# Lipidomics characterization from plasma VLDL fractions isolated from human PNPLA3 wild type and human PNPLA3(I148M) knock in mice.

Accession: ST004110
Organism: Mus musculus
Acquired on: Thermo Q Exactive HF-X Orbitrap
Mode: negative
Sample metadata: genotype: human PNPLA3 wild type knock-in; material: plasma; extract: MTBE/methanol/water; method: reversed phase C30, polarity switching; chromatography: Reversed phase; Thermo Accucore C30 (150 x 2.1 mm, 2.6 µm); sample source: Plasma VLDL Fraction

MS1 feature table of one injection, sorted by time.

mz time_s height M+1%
300.082 1479 1.3e5 -
257.125 1479 1.1e5 -
864.847 1479 9.0e4 -
838.949 1481 1.3e5 -
891.874 1481 1.1e5 -
304.127 1481 9.2e4 -
213.099 1481 8.1e4 -
253.089 1482 1.0e5 -
593.589 1482 9.9e4 -
262.075 1483 1.3e5 -
248.731 1483 1.2e5 -
539.505 1483 1.0e5 -
494.970 1483 9.8e4 -
317.966 1483 9.7e4 -
744.599 1484 9.2e4 -
557.503 1484 9.2e4 -
472.936 1485 1.2e5 -
578.869 1485 6.1e4 -
267.011 1486 8.4e4 -
400.109 1487 9.6e4 -
229.108 1488 7.7e4 -
399.150 1488 7.4e4 -
780.752 1490 1.2e5 -
313.047 1490 1.1e5 -
303.132 1490 1.0e5 -
362.942 1490 6.7e4 -
341.158 1490 7.6e4 -
567.537 1491 1.0e5 -
219.098 1491 9.4e4 -
265.148 1491 8.4e4 -
442.895 1492 1.3e5 -
514.921 1492 1.1e5 -
594.964 1492 1.1e5 -
224.974 1493 1.9e5 -
250.981 1493 1.2e5 -
304.127 1493 1.1e5 -
466.945 1493 8.7e4 -
579.573 1493 7.2e4 -
262.075 1494 1.4e5 -
262.990 1494 1.3e5 -
852.965 1495 1.0e5 -
315.103 1495 1.0e5 -
892.879 1495 1.0e5 -
229.937 1495 9.8e4 -
385.135 1495 8.9e4 -
344.091 1495 8.8e4 -
710.650 1495 8.5e4 -
838.948 1495 8.2e4 -
556.872 1495 7.9e4 -
201.113 1495 6.0e4 -
243.060 1496 1.3e5 -
213.099 1496 7.8e4 -
544.967 1497 1.1e5 -
315.142 1497 9.7e4 -
301.525 1497 9.2e4 -
317.966 1497 8.5e4 -
221.154 1497 1.1e5 -
525.471 1497 9.5e4 -
247.794 1497 9.3e4 -
508.894 1497 8.6e4 -
385.939 1498 1.2e5 -
269.140 1498 1.0e5 -
613.567 1498 7.5e4 -
257.939 1499 1.3e5 -
292.090 1499 1.3e5 -
482.466 1499 1.2e5 -
315.082 1499 1.2e5 -
485.162 1499 9.0e4 -
510.498 1500 1.0e5 -
400.108 1500 9.2e4 -
458.392 1500 7.4e4 -
399.150 1500 6.8e4 -
454.435 1501 9.4e4 -
358.088 1501 9.3e4 -
246.121 1501 8.3e4 -
212.988 1501 7.8e4 -
510.882 1502 1.2e5 -
276.104 1502 8.2e4 -
492.856 1503 1.2e5 -
570.890 1503 1.1e5 -
586.838 1503 1.0e5 -
426.404 1503 1.0e5 -
290.111 1503 8.6e4 -
414.125 1504 1.9e5 -
230.041 1504 9.6e4 -
342.053 1504 8.1e4 -
625.577 1504 1.5e5 -
570.517 1504 1.1e5 -
362.941 1504 8.4e4 -
266.910 1504 7.9e4 -
238.932 1505 1.8e5 -
585.535 1505 1.2e5 -
248.830 1505 1.1e5 -
607.605 1505 8.7e4 -
237.088 1505 8.3e4 -
838.949 1506 1.2e5 -
598.549 1506 1.0e5 -
208.073 1506 8.7e4 -
919.905 1507 1.1e5 -
506.872 1507 1.0e5 -
651.631 1507 9.9e4 -
249.118 1507 9.8e4 -
565.557 1507 9.6e4 -
567.537 1507 9.2e4 -
496.483 1507 8.5e4 -
300.976 1507 7.0e4 -
294.179 1508 1.1e5 -
653.608 1508 1.0e5 -
383.353 1508 9.3e4 -
500.907 1509 1.2e5 -
315.103 1509 8.4e4 -
588.835 1509 6.1e4 -
510.882 1510 9.9e4 -
863.843 1511 1.5e5 -
736.586 1511 1.2e5 72
440.419 1511 1.2e5 -
710.651 1511 1.0e5 -
244.107 1511 9.5e4 -
522.911 1511 7.5e4 -
719.587 1512 1.1e5 -
442.895 1512 1.1e5 -
245.989 1512 8.8e4 -
514.922 1512 8.6e4 -
508.894 1512 7.7e4 -
323.036 1513 9.4e4 -
556.870 1513 8.3e4 -
572.822 1513 8.0e4 -
466.944 1513 7.6e4 -
243.060 1514 1.1e5 -
292.090 1514 1.0e5 -
246.121 1514 9.9e4 -
250.161 1514 8.9e4 -
864.846 1514 8.9e4 -
578.870 1514 6.8e4 -
247.094 1515 1.2e5 -
467.948 1515 1.0e5 -
399.960 1515 9.8e4 -
276.104 1515 9.4e4 -
579.572 1515 8.7e4 -
507.208 1516 1.7e5 -
248.730 1516 1.5e5 -
249.214 1516 1.1e5 -
570.890 1516 9.3e4 -
606.849 1516 8.8e4 -
355.124 1516 7.7e4 -
521.914 1516 7.3e4 -
344.091 1517 9.8e4 -
219.110 1518 1.1e5 -
341.108 1518 8.8e4 -
586.904 1518 8.5e4 -
349.140 1518 6.5e4 -
253.089 1519 1.7e5 -
278.111 1519 1.6e5 -
249.002 1519 1.6e5 -
311.098 1519 1.6e5 -
792.861 1519 1.3e5 -
756.946 1519 1.0e5 -
313.114 1519 9.9e4 -
365.135 1519 9.8e4 -
257.126 1519 9.5e4 -
287.148 1519 7.3e4 -
302.148 1519 5.9e4 -
242.126 1519 5.0e4 -
397.146 1520 1.9e5 -
344.119 1520 1.8e5 -
413.141 1520 1.5e5 -
536.885 1520 1.1e5 -
216.112 1520 1.0e5 -
385.147 1520 9.5e4 -
300.131 1520 9.4e4 -
229.131 1520 7.3e4 -
297.082 1520 6.4e4 -
314.147 1520 5.3e4 -
347.169 1521 2.0e5 -
333.153 1521 1.7e5 -
724.874 1521 1.6e5 -
258.121 1521 1.5e5 -
381.151 1521 1.5e5 -
356.119 1521 1.3e5 -
318.142 1521 1.3e5 -
266.910 1521 1.3e5 -
304.127 1521 1.2e5 -
345.154 1521 1.2e5 -
435.894 1521 1.1e5 -
213.099 1521 9.5e4 -
321.132 1521 9.2e4 -
255.110 1521 8.6e4 -
286.116 1521 8.2e4 -
285.967 1521 8.1e4 -
446.906 1522 1.7e5 -
400.910 1522 1.6e5 -
411.162 1522 1.6e5 -
514.894 1522 1.5e5 -
441.172 1522 1.4e5 -
373.185 1522 1.3e5 -
441.136 1522 1.3e5 -
301.163 1522 1.2e5 -
386.180 1522 1.2e5 -
355.174 1522 1.1e5 -
401.141 1522 1.1e5 -
363.004 1522 1.0e5 -
473.213 1522 1.0e5 -
401.180 1522 9.9e4 -
582.881 1522 9.7e4 -
412.853 1522 9.6e4 -
241.095 1522 9.5e4 -
416.191 1522 9.5e4 -
227.900 1522 9.2e4 -
202.918 1522 9.2e4 -
411.212 1522 9.2e4 -
361.148 1522 8.8e4 -
227.115 1522 8.2e4 -
485.212 1522 8.0e4 -
455.202 1522 7.9e4 -
297.169 1522 7.4e4 -
368.169 1522 7.1e4 -
445.217 1522 6.3e4 -
475.809 1523 1.9e5 -
369.153 1523 1.9e5 -
328.904 1523 1.8e5 -
272.137 1523 1.8e5 -
295.016 1523 1.8e5 -
385.185 1523 1.7e5 -
387.164 1523 1.7e5 -
229.916 1523 1.6e5 -
315.143 1523 1.6e5 -
339.179 1523 1.5e5 -
259.105 1523 1.5e5 -
457.217 1523 1.5e5 -
439.156 1523 1.5e5 -
498.917 1523 1.5e5 -
443.202 1523 1.4e5 -
427.206 1523 1.4e5 -
379.151 1523 1.3e5 -
425.141 1523 1.3e5 -
383.169 1523 1.2e5 -
224.977 1523 1.2e5 -
507.877 1523 1.2e5 -
370.185 1523 1.1e5 -
415.206 1523 1.1e5 -
402.885 1523 1.1e5 -
400.196 1523 1.1e5 -
373.148 1523 1.0e5 -
311.148 1523 1.0e5 -
270.121 1523 9.9e4 -
398.180 1523 9.9e4 -
276.131 1523 9.8e4 -
385.939 1523 9.4e4 -
566.903 1523 9.2e4 -
425.191 1523 8.8e4 -
261.914 1523 8.5e4 -
604.873 1523 8.2e4 -
469.167 1523 8.1e4 -
384.114 1523 7.1e4 -
325.907 1523 6.0e4 -
341.158 1524 1.9e5 -
325.163 1524 1.4e5 -
429.172 1524 1.4e5 -
276.973 1524 1.3e5 -
439.206 1524 1.3e5 -
487.228 1524 1.2e5 -
273.085 1524 1.2e5 -
396.891 1524 1.1e5 -
441.222 1524 1.1e5 -
349.875 1524 1.1e5 -
334.898 1524 9.9e4 -
484.178 1524 8.7e4 -
499.228 1524 8.5e4 -
213.049 1524 8.3e4 -
493.820 1524 8.2e4 -
301.153 1524 8.0e4 -
235.933 1524 7.5e4 -
315.179 1524 7.3e4 -
361.185 1524 7.1e4 -
343.995 1524 6.2e4 -
549.168 1524 5.1e4 -
245.089 1525 1.1e5 -
262.912 1525 8.8e4 -
404.929 1525 8.4e4 -
339.142 1525 6.8e4 -
469.217 1525 6.4e4 -
235.085 1525 5.9e4 -
315.103 1525 5.6e4 -
288.937 1525 2.1e5 -
272.959 1525 2.0e5 -
200.919 1525 1.1e5 -
356.925 1525 8.1e4 -
259.936 1526 1.9e5 -
416.847 1526 9.7e4 -
208.073 1526 8.0e4 -
303.887 1527 1.1e5 -
301.889 1527 1.0e5 -
246.960 1527 6.7e4 -
249.003 1528 1.7e5 -
249.118 1529 5.6e4 -
212.911 1530 2.1e5 -
216.879 1532 1.9e5 -
220.877 1532 1.8e5 -
285.909 1532 1.6e5 -
202.929 1532 1.6e5 -
219.878 1532 1.6e5 -
221.879 1532 1.2e5 -
224.880 1532 1.2e5 -
218.878 1532 1.0e5 -
248.949 1534 1.2e5 -
267.068 1534 5.5e4 -
248.941 1536 1.2e5 -
248.934 1538 6.0e4 -
226.918 1538 5.6e4 -
203.060 1540 1.2e5 -
217.865 1540 1.6e5 -
233.126 1540 1.1e5 -
301.114 1541 7.9e4 -
301.163 1542 5.9e4 -
544.848 1543 4.9e4 -
303.914 1544 1.8e5 -
236.930 1544 1.7e5 -
215.868 1544 1.6e5 -
237.931 1544 5.7e4 -
227.894 1545 1.8e5 -
348.859 1545 7.6e4 -
372.902 1546 1.7e5 -
440.890 1547 1.3e5 -
502.860 1547 8.6e4 -
476.860 1547 5.0e4 -
434.872 1548 9.5e4 -
508.876 1548 6.7e4 -
322.887 1548 5.4e4 -
215.868 1549 1.6e5 -
217.865 1549 1.3e5 -
570.847 1549 7.0e4 -
249.002 1550 8.1e4 -
235.919 1557 6.1e4 -
231.048 1557 5.0e4 -
319.890 1558 7.7e4 -
257.919 1560 5.4e4 -
272.899 1562 6.7e4 -
224.973 1564 6.5e4 -
249.006 1565 9.5e4 -
248.905 1566 1.4e5 -
248.945 1566 9.6e4 -
248.897 1569 1.9e5 -
200.919 1574 1.8e5 12
248.897 1574 1.4e5 -
396.892 1574 5.0e4 -
236.930 1577 1.7e5 -
303.914 1577 1.6e5 -
249.004 1577 8.0e4 -
348.859 1577 5.1e4 -
229.937 1577 4.9e4 -
249.964 1580 5.3e4 -
248.945 1586 8.2e4 -
236.929 1587 2.1e5 -
246.853 1587 1.3e5 -
209.927 1587 1.2e5 -
237.930 1587 9.7e4 -
256.881 1587 8.8e4 -
273.034 1587 8.0e4 -
334.898 1587 6.3e4 -
299.919 1587 5.6e4 -
266.910 1593 4.7e4 -
248.898 1600 1.6e5 -
224.976 1600 5.9e4 -
248.903 1603 2.1e5 -
245.989 1605 4.9e4 -
248.949 1607 7.0e4 -
248.898 1620 1.9e5 -
248.941 1620 8.5e4 -
348.859 1621 7.6e4 -
224.974 1621 7.4e4 -
249.002 1621 7.3e4 -
273.034 1621 5.4e4 -
249.042 1622 1.8e5 -
249.051 1623 1.0e5 -
426.886 1627 5.8e4 -
248.897 1630 1.5e5 -
248.850 1631 1.9e5 -
299.919 1631 1.9e5 -
246.853 1631 1.8e5 -
205.839 1631 1.7e5 -
209.927 1631 1.5e5 -
207.837 1631 1.5e5 -
229.937 1631 1.3e5 -
250.981 1631 1.3e5 -
285.909 1631 1.2e5 -
274.961 1631 1.2e5 -
250.847 1631 1.1e5 -
214.879 1631 9.5e4 -
247.983 1631 8.7e4 -
267.919 1631 8.0e4 -
273.034 1631 7.7e4 -
324.869 1631 7.4e4 -
326.866 1631 7.2e4 -
258.878 1631 6.9e4 -
328.864 1631 6.1e4 -
257.939 1632 1.3e5 -
224.978 1632 8.1e4 -
235.919 1633 5.1e4 -
248.945 1633 9.5e4 -
248.997 1633 8.8e4 -
